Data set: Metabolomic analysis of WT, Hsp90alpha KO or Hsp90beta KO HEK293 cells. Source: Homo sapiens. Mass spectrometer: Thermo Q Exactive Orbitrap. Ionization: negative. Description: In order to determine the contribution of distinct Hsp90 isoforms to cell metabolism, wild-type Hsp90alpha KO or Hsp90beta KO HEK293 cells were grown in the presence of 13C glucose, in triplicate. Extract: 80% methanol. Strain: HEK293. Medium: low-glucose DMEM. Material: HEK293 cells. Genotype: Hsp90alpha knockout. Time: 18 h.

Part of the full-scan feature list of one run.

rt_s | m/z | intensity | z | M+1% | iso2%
628 | 91.031 | 7.2e4 | - | - | -
628 | 205.931 | 6.8e4 | - | - | -
628 | 367.139 | 6.1e4 | - | - | -
628 | 272.089 | 5.9e4 | - | - | -
628 | 233.908 | 5.9e4 | - | - | -
628 | 166.835 | 5.5e4 | - | - | -
628 | 222.077 | 5.2e4 | - | - | -
628 | 116.929 | 5.2e4 | - | - | -
628 | 259.036 | 4.5e4 | - | - | -
629 | 134.943 | 3.0e5 | - | - | -
629 | 224.988 | 2.9e5 | - | - | -
629 | 226.986 | 2.5e5 | - | - | -
629 | 155.065 | 2.4e5 | - | - | -
629 | 169.020 | 2.3e5 | - | - | -
629 | 111.998 | 2.2e5 | - | - | -
629 | 82.954 | 2.2e5 | - | - | -
629 | 76.031 | 1.7e5 | - | - | -
629 | 134.056 | 1.7e5 | - | - | -
629 | 162.842 | 1.5e5 | - | - | -
629 | 246.020 | 1.3e5 | - | - | -
629 | 84.951 | 1.1e5 | - | - | -
629 | 133.014 | 1.0e5 | - | - | -
629 | 145.978 | 1.0e5 | - | - | -
629 | 316.115 | 9.4e4 | - | - | -
629 | 147.975 | 8.5e4 | - | - | -
629 | 328.963 | 8.1e4 | - | - | -
629 | 239.925 | 8.0e4 | - | - | -
629 | 110.985 | 5.9e4 | - | - | -
629 | 142.015 | 5.6e4 | - | - | -
629 | 118.055 | 5.5e4 | - | - | -
629 | 139.999 | 4.7e4 | - | - | -
629 | 239.067 | 3.5e4 | - | - | -
631 | 293.081 | 2.4e5 | - | - | -
631 | 149.056 | 2.1e5 | - | - | -
631 | 203.020 | 1.9e5 | - | - | -
631 | 158.046 | 1.8e5 | - | - | -
631 | 173.082 | 1.7e5 | - | - | -
631 | 263.071 | 1.5e5 | - | - | -
631 | 298.124 | 1.0e5 | - | - | -
631 | 135.945 | 9.9e4 | - | - | -
631 | 292.059 | 8.8e4 | - | - | -
631 | 205.017 | 7.5e4 | - | - | -
631 | 288.120 | 7.5e4 | - | - | -
631 | 186.052 | 7.0e4 | - | - | -
631 | 147.049 | 6.7e4 | - | - | -
631 | 296.091 | 6.5e4 | - | - | -
631 | 327.069 | 6.1e4 | - | - | -
631 | 169.098 | 6.1e4 | - | - | -
631 | 208.036 | 5.6e4 | - | - | -
631 | 169.026 | 5.5e4 | - | - | -
631 | 366.142 | 5.1e4 | - | - | -
632 | 95.025 | 1.4e5 | - | - | -
632 | 210.932 | 1.4e5 | - | - | -
632 | 809.112 | 1.4e5 | - | - | -
632 | 132.043 | 1.2e5 | - | - | -
632 | 391.147 | 9.7e4 | - | - | -
632 | 792.147 | 9.4e4 | - | - | -
632 | 77.567 | 7.0e4 | - | - | -
632 | 314.112 | 6.9e4 | - | - | -
632 | 97.973 | 6.5e4 | - | - | -
632 | 166.051 | 5.2e4 | - | - | -
632 | 201.077 | 5.0e4 | - | - | -
633 | 130.957 | 4.1e5 | - | - | -
633 | 95.976 | 2.0e5 | - | - | -
633 | 174.947 | 1.9e5 | - | - | -
633 | 357.141 | 1.2e5 | - | - | -
633 | 222.066 | 1.1e5 | - | - | -
633 | 334.101 | 9.3e4 | - | - | -
633 | 725.086 | 7.6e4 | - | - | -
633 | 178.977 | 5.2e4 | - | - | -
633 | 126.936 | 4.6e4 | - | - | -
634 | 322.135 | 3.7e5 | - | - | -
634 | 220.069 | 3.7e5 | - | - | -
634 | 208.935 | 3.3e5 | - | - | -
634 | 161.057 | 2.3e5 | - | - | -
634 | 722.068 | 1.5e5 | 1 | 39 | -
634 | 312.120 | 1.3e5 | - | - | -
634 | 216.018 | 1.3e5 | - | - | -
634 | 721.073 | 1.2e5 | - | - | -
634 | 446.145 | 9.4e4 | - | - | -
634 | 397.150 | 7.7e4 | - | - | -
634 | 294.130 | 7.2e4 | - | - | -
634 | 312.062 | 6.7e4 | - | - | -
634 | 367.091 | 4.6e4 | - | - | -
635 | 213.017 | 2.9e5 | - | - | -
635 | 545.070 | 2.0e5 | - | - | -
635 | 206.049 | 1.9e5 | - | - | -
635 | 132.954 | 1.6e5 | - | - | -
635 | 77.567 | 1.2e5 | - | - | -
635 | 91.031 | 9.4e4 | - | - | -
635 | 127.004 | 8.6e4 | - | - | -
635 | 708.121 | 7.9e4 | - | - | -
635 | 993.681 | 7.8e4 | 2 | 118 | -
635 | 144.992 | 7.5e4 | - | - | -
635 | 88.988 | 7.2e4 | - | - | -
635 | 405.109 | 6.8e4 | - | - | -
635 | 128.072 | 5.2e4 | - | - | -
637 | 581.050 | 1.9e5 | - | - | -
637 | 662.609 | 1.8e5 | - | - | -
637 | 339.063 | 1.6e5 | - | - | -
637 | 664.616 | 1.3e5 | 2 | 106 | -
637 | 261.066 | 1.0e5 | - | - | -
637 | 126.905 | 9.1e4 | - | - | -
637 | 246.978 | 7.2e4 | - | - | -
637 | 350.104 | 7.0e4 | - | - | -
637 | 996.189 | 6.8e4 | - | - | -
637 | 666.121 | 6.8e4 | - | - | -
637 | 273.101 | 5.6e4 | - | - | -
637 | 140.994 | 5.1e4 | - | - | -
638 | 228.051 | 4.2e5 | - | - | -
638 | 292.090 | 2.9e5 | - | - | -
638 | 667.125 | 2.5e5 | 1 | 19 | -
638 | 705.102 | 2.3e5 | 1 | 26 | -
638 | 294.087 | 1.1e5 | - | - | -
638 | 877.176 | 9.0e4 | - | - | -
638 | 168.914 | 8.3e4 | - | - | -
638 | 393.061 | 7.8e4 | - | - | -
638 | 318.042 | 7.6e4 | - | - | -
638 | 140.072 | 7.2e4 | - | - | -
638 | 395.059 | 7.1e4 | - | - | -
638 | 543.063 | 6.3e4 | - | - | -
638 | 357.107 | 6.1e4 | - | - | -
638 | 73.570 | 6.0e4 | - | - | -
638 | 213.008 | 5.7e4 | - | - | -
638 | 149.024 | 4.8e4 | - | - | -
639 | 358.126 | 2.6e5 | - | - | -
639 | 250.093 | 2.6e5 | - | - | -
639 | 148.062 | 2.5e5 | - | - | -
639 | 246.057 | 1.4e5 | - | - | -
639 | 348.108 | 1.3e5 | - | - | -
639 | 230.103 | 1.3e5 | - | - | -
639 | 362.102 | 1.3e5 | - | - | -
639 | 200.056 | 1.2e5 | - | - | -
639 | 282.065 | 9.9e4 | - | - | -
639 | 269.145 | 6.7e4 | - | - | -
639 | 186.113 | 5.5e4 | - | - | -
639 | 108.902 | 4.8e4 | - | - | -
639 | 172.061 | 4.8e4 | - | - | -
640 | 229.083 | 4.3e5 | 1 | 13 | -
640 | 348.087 | 4.0e5 | 1 | 20 | 15
640 | 720.070 | 4.0e5 | - | - | -
640 | 102.020 | 2.2e5 | - | - | -
640 | 421.158 | 1.0e5 | - | - | -
640 | 170.057 | 1.0e5 | - | - | -
640 | 186.108 | 8.5e4 | - | - | -
640 | 361.045 | 7.1e4 | - | - | -
640 | 147.041 | 5.5e4 | - | - | -
640 | 248.054 | 5.3e4 | - | - | -
640 | 778.032 | 5.3e4 | - | - | -
641 | 72.009 | 3.7e5 | - | - | -
641 | 104.039 | 2.7e5 | - | - | -
641 | 345.088 | 2.5e5 | - | - | -
641 | 187.072 | 1.9e5 | - | - | -
641 | 104.041 | 1.4e5 | - | - | -
641 | 438.149 | 1.2e5 | - | - | -
641 | 288.085 | 9.9e4 | - | - | -
641 | 417.109 | 8.6e4 | - | - | -
641 | 78.238 | 8.4e4 | - | - | -
641 | 324.061 | 8.2e4 | - | - | -
641 | 192.959 | 8.1e4 | - | - | -
641 | 104.007 | 7.6e4 | - | - | -
641 | 145.019 | 7.5e4 | - | - | -
641 | 218.103 | 6.9e4 | - | - | -
641 | 153.019 | 6.0e4 | - | - | -
643 | 161.994 | 3.5e5 | - | - | -
643 | 104.038 | 3.1e5 | - | - | -
643 | 143.022 | 1.8e5 | - | - | -
643 | 105.032 | 1.6e5 | - | - | -
643 | 272.007 | 1.5e5 | - | - | -
643 | 435.119 | 1.0e5 | - | - | -
643 | 327.087 | 9.5e4 | - | - | -
643 | 213.936 | 7.6e4 | - | - | -
643 | 377.113 | 6.9e4 | - | - | -
643 | 105.041 | 6.7e4 | - | - | -
643 | 335.096 | 6.4e4 | - | - | -
643 | 128.030 | 5.3e4 | - | - | -
643 | 208.036 | 4.4e4 | - | - | -
644 | 432.129 | 2.2e5 | - | - | -
644 | 171.066 | 1.6e5 | - | - | -
644 | 163.991 | 1.3e5 | - | - | -
644 | 104.040 | 1.2e5 | - | - | -
644 | 162.077 | 1.0e5 | - | - | -
644 | 104.063 | 8.2e4 | - | - | -
644 | 152.884 | 8.0e4 | - | - | -
644 | 150.887 | 7.9e4 | - | - | -
644 | 161.036 | 6.1e4 | - | - | -
644 | 215.933 | 5.0e4 | - | - | -
644 | 259.093 | 4.2e4 | - | - | -
645 | 152.030 | 2.3e5 | - | - | -
645 | 159.066 | 1.6e5 | - | - | -
645 | 237.124 | 1.2e5 | - | - | -
645 | 389.126 | 1.2e5 | - | - | -
645 | 344.095 | 1.1e5 | - | - | -
645 | 407.124 | 1.0e5 | - | - | -
645 | 170.833 | 9.6e4 | - | - | -
645 | 299.119 | 8.8e4 | - | - | -
645 | 254.081 | 8.1e4 | - | - | -
645 | 175.085 | 5.6e4 | - | - | -
646 | 220.093 | 4.0e5 | - | - | -
646 | 267.072 | 2.3e5 | - | - | -
646 | 179.066 | 2.2e5 | - | - | -
646 | 217.083 | 1.6e5 | - | - | -
646 | 845.186 | 1.4e5 | - | - | -
646 | 275.082 | 1.2e5 | - | - | -
646 | 127.003 | 8.1e4 | - | - | -
646 | 150.023 | 7.7e4 | - | - | -
646 | 382.122 | 7.6e4 | - | - | -
646 | 168.836 | 7.2e4 | - | - | -
646 | 291.130 | 6.9e4 | - | - | -
646 | 184.061 | 6.2e4 | - | - | -
646 | 139.999 | 5.9e4 | - | - | -
646 | 187.061 | 5.8e4 | - | - | -
646 | 188.093 | 5.7e4 | - | - | -
646 | 236.060 | 5.4e4 | - | - | -
646 | 284.091 | 5.2e4 | - | - | -
646 | 321.140 | 4.7e4 | - | - | -
646 | 173.045 | 4.3e4 | - | - | -
646 | 110.036 | 3.9e4 | - | - | -
646 | 113.061 | 3.9e4 | - | - | -
647 | 307.073 | 3.7e5 | - | - | -
647 | 244.104 | 2.8e5 | - | - | -
647 | 312.823 | 2.5e5 | - | - | -
647 | 277.071 | 2.2e5 | - | - | -
647 | 248.044 | 1.3e5 | - | - | -
647 | 275.089 | 8.5e4 | - | - | -
647 | 157.062 | 6.8e4 | - | - | -
647 | 171.981 | 6.1e4 | - | - | -
647 | 169.062 | 6.0e4 | - | - | -
647 | 159.103 | 5.9e4 | - | - | -
647 | 201.113 | 5.6e4 | - | - | -
647 | 259.036 | 5.2e4 | - | - | -
649 | 78.959 | 3.4e5 | - | - | -
649 | 459.060 | 2.4e5 | - | - | -
649 | 198.108 | 2.2e5 | - | - | -
649 | 266.088 | 1.7e5 | - | - | -
649 | 461.057 | 1.6e5 | - | - | -
649 | 202.072 | 1.4e5 | - | - | -
649 | 349.066 | 1.2e5 | - | - | -
649 | 156.912 | 9.8e4 | - | - | -
649 | 203.056 | 8.1e4 | - | - | -
649 | 309.109 | 7.3e4 | - | - | -
649 | 135.895 | 6.7e4 | - | - | -
649 | 157.025 | 6.5e4 | - | - | -
649 | 302.048 | 6.4e4 | - | - | -
649 | 202.083 | 5.7e4 | - | - | -
649 | 222.077 | 5.2e4 | - | - | -
649 | 243.027 | 5.0e4 | - | - | -
649 | 150.020 | 4.7e4 | - | - | -
649 | 118.970 | 4.4e4 | - | - | -
649 | 139.040 | 4.2e4 | - | - | -
649 | 122.033 | 3.9e4 | - | - | -
650 | 642.131 | 1.2e5 | - | - | -
650 | 825.205 | 5.2e4 | - | - | -
650 | 139.017 | 4.9e4 | - | - | -
650 | 162.056 | 4.6e4 | - | - | -
651 | 192.018 | 1.2e5 | - | - | -
651 | 249.055 | 9.0e4 | - | - | -
651 | 180.030 | 5.8e4 | - | - | -
651 | 134.025 | 4.4e4 | - | - | -
652 | 168.034 | 2.3e5 | - | - | -
652 | 664.119 | 1.9e5 | - | - | -
652 | 986.301 | 1.6e5 | 1 | 39 | 72
652 | 441.072 | 1.6e5 | - | - | -
652 | 250.103 | 1.6e5 | - | - | -
652 | 70.470 | 1.3e5 | - | - | -
652 | 299.101 | 1.2e5 | - | - | -
652 | 218.049 | 1.1e5 | - | - | -
652 | 804.225 | 1.1e5 | - | - | -
652 | 180.041 | 1.0e5 | - | - | -
652 | 168.030 | 8.5e4 | - | - | -
652 | 461.140 | 8.0e4 | - | - | -
652 | 91.031 | 7.7e4 | - | - | -
652 | 153.959 | 7.3e4 | - | - | -
652 | 350.069 | 7.2e4 | - | - | -
652 | 117.075 | 7.1e4 | - | - | -
652 | 270.102 | 6.6e4 | - | - | -
652 | 79.704 | 6.3e4 | - | - | -
652 | 171.077 | 6.2e4 | - | - | -
652 | 425.161 | 3.8e4 | - | - | -
653 | 256.009 | 4.2e5 | - | - | -
653 | 257.091 | 3.0e5 | - | - | -
653 | 767.247 | 2.5e5 | 1 | 14 | 31
653 | 219.033 | 1.5e5 | - | - | -
653 | 200.068 | 1.4e5 | - | - | -
653 | 116.972 | 1.3e5 | - | - | -
653 | 624.144 | 1.2e5 | - | - | -
653 | 284.268 | 8.9e4 | - | - | -
653 | 258.006 | 8.2e4 | - | - | -
653 | 245.054 | 6.8e4 | - | - | -
653 | 165.067 | 6.4e4 | - | - | -
653 | 260.125 | 6.3e4 | - | - | -
653 | 127.076 | 5.7e4 | - | - | -
653 | 296.052 | 5.4e4 | - | - | -
653 | 142.015 | 4.4e4 | - | - | -
654 | 805.222 | 2.4e5 | 1 | 30 | 24
654 | 529.122 | 1.4e5 | - | - | -
654 | 220.021 | 1.1e5 | - | - | -
654 | 950.322 | 9.9e4 | - | - | -
654 | 152.047 | 6.1e4 | - | - | -
654 | 220.887 | 5.0e4 | - | - | -
656 | 803.224 | 3.7e5 | - | - | -
656 | 287.101 | 2.3e5 | - | - | -
656 | 280.036 | 1.4e5 | - | - | -
656 | 184.061 | 7.5e4 | - | - | -
656 | 275.100 | 6.3e4 | - | - | -
656 | 324.083 | 6.1e4 | - | - | -
656 | 116.043 | 5.8e4 | - | - | -
656 | 109.977 | 5.8e4 | - | - | -
657 | 169.040 | 2.4e5 | - | - | -
657 | 608.214 | 1.3e5 | - | - | -
657 | 182.059 | 1.2e5 | - | - | -
657 | 104.133 | 9.0e4 | - | - | -
657 | 84.852 | 7.4e4 | - | - | -
657 | 221.030 | 4.2e4 | - | - | -
658 | 243.077 | 3.8e5 | - | - | -
658 | 891.270 | 3.1e5 | - | - | -
658 | 337.094 | 2.9e5 | - | - | -
658 | 334.126 | 1.7e5 | - | - | -
658 | 168.031 | 1.6e5 | - | - | -
658 | 411.130 | 9.8e4 | - | - | -
658 | 95.961 | 9.2e4 | - | - | -
658 | 149.024 | 8.7e4 | - | - | -
658 | 203.912 | 8.2e4 | - | - | -
659 | 76.521 | 4.0e5 | - | - | -
659 | 243.099 | 3.4e5 | - | - | -
659 | 220.041 | 1.3e5 | - | - | -
659 | 97.168 | 1.2e5 | - | - | -
659 | 115.051 | 8.8e4 | - | - | -
659 | 73.525 | 8.5e4 | - | - | -
659 | 72.102 | 5.1e4 | - | - | -
659 | 81.359 | 3.5e4 | - | - | -
660 | 148.052 | 3.1e5 | - | - | -
660 | 168.052 | 3.1e5 | - | - | -
660 | 137.024 | 1.9e5 | - | - | -
660 | 893.267 | 1.4e5 | - | - | -
660 | 131.448 | 1.2e5 | - | - | -
660 | 855.292 | 9.7e4 | - | - | -
660 | 176.039 | 7.8e4 | - | - | -
660 | 162.031 | 7.7e4 | - | - | -
660 | 87.055 | 3.7e4 | - | - | -
661 | 672.214 | 2.7e5 | 1 | 31 | -
661 | 321.087 | 2.2e5 | - | - | -
661 | 342.053 | 1.7e5 | - | - | -
661 | 87.012 | 1.7e5 | - | - | -
661 | 304.061 | 1.6e5 | - | - | -
661 | 399.261 | 1.6e5 | - | - | -
661 | 131.091 | 1.3e5 | - | - | -
661 | 185.082 | 1.3e5 | - | - | -
661 | 892.272 | 1.1e5 | - | - | -
661 | 155.825 | 9.5e4 | - | - | -
661 | 344.050 | 9.4e4 | - | - | -
661 | 190.004 | 9.0e4 | - | - | -
661 | 723.564 | 8.3e4 | - | - | -
663 | 143.046 | 1.5e5 | - | - | -
663 | 159.030 | 9.0e4 | - | - | -
663 | 241.217 | 9.0e4 | - | - | -
663 | 130.060 | 8.7e4 | - | - | -
663 | 254.068 | 6.9e4 | - | - | -
663 | 112.373 | 3.9e4 | - | - | -
664 | 979.318 | 3.6e5 | 1 | 40 | 22
664 | 87.020 | 2.2e5 | - | - | -
664 | 179.035 | 1.1e5 | - | - | -
664 | 76.646 | 8.3e4 | - | - | -
664 | 121.031 | 4.3e4 | - | - | -
664 | 177.092 | 4.2e4 | - | - | -
664 | 158.127 | 4.2e4 | - | - | -
665 | 288.066 | 3.3e5 | 1 | 11 | -
665 | 241.012 | 2.2e5 | - | - | -
665 | 300.087 | 1.1e5 | - | - | -
665 | 179.046 | 1.1e5 | - | - | -
665 | 177.034 | 1.0e5 | - | - | -
665 | 160.007 | 1.0e5 | - | - | -
665 | 330.999 | 9.5e4 | - | - | -
665 | 100.723 | 9.4e4 | - | - | -
665 | 183.006 | 9.0e4 | - | - | -
665 | 167.046 | 8.4e4 | - | - | -
665 | 364.035 | 7.8e4 | - | - | -
665 | 354.054 | 7.6e4 | - | - | -
665 | 547.101 | 4.9e4 | - | - | -
665 | 644.183 | 4.1e4 | - | - | -
665 | 199.134 | 3.9e4 | - | - | -
665 | 76.772 | 3.4e4 | - | - | -
666 | 254.078 | 1.6e5 | - | - | -
666 | 145.087 | 9.4e4 | - | - | -
666 | 121.039 | 7.9e4 | - | - | -
666 | 108.867 | 4.5e4 | - | - | -
666 | 171.077 | 4.4e4 | - | - | -
667 | 306.100 | 3.8e5 | - | - | -
667 | 307.061 | 2.2e5 | - | - | -
667 | 338.066 | 1.5e5 | - | - | -
667 | 250.094 | 1.4e5 | - | - | -
667 | 221.066 | 1.4e5 | - | - | -
667 | 256.236 | 1.3e5 | - | - | -
667 | 240.065 | 1.2e5 | - | - | -
667 | 548.154 | 1.2e5 | - | - | -
667 | 185.057 | 9.9e4 | - | - | -
667 | 162.056 | 4.3e4 | - | - | -
667 | 76.396 | 3.3e4 | - | - | -
668 | 365.088 | 2.4e5 | - | - | -
668 | 127.020 | 2.1e5 | - | - | -
